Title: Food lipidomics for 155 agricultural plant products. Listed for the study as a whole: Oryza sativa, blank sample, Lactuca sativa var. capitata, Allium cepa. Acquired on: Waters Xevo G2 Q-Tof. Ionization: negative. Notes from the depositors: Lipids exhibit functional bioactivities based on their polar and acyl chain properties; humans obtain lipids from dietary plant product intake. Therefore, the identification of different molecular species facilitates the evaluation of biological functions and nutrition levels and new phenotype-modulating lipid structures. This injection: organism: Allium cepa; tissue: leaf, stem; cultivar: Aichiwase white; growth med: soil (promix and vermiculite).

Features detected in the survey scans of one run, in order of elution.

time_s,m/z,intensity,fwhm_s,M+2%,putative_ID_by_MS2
279,768.555,2.1e3,5,-,
279,803.557,1.4e3,6,-,
279,367.357,3.6e3,4,-,
279,801.578,1.9e3,5,-,
280,581.527,3.7e3,4,6,
280,762.598,1.1e3,6,-,
281,857.621,1.2e3,8,-,
281,820.550,9.7e2,5,-,
281,803.566,9.2e2,15,-,
283,951.512,1.6e4,5,41,
283,1065.496,1.1e3,5,-,
284,774.601,9.2e3,6,-,
286,885.552,2.5e3,5,27,
287,768.556,2.1e3,4,-,
287,827.585,3.5e3,5,-,
287,852.619,2.3e3,4,-,
287,878.637,1.3e3,5,-,
287,974.625,1.3e3,4,-,
287,741.536,8.6e2,6,-,
288,501.449,8.8e2,3,-,
288,860.648,8.0e3,4,-,C47H90NO12-
288,912.610,1.4e3,4,-,
288,862.650,1.2e3,3,-,
288,769.549,1.0e3,4,-,
289,814.637,3.7e3,4,-,
289,877.635,2.0e3,5,-,
289,975.621,9.3e2,4,-,
289,853.623,9.3e2,4,-,
289,850.615,4.1e3,5,-,
289,856.605,2.5e3,17,-,
289,817.551,1.2e3,3,-,
289,861.650,3.2e3,4,-,
289,746.604,8.8e2,3,-,
289,828.582,1.3e3,3,-,
289,974.614,1.0e3,3,-,
290,109.039,1.3e3,2,-,
290,853.612,8.7e2,6,-,
291,856.610,1.8e3,7,-,
291,826.565,9.7e2,8,-,
291,471.386,8.9e2,3,-,
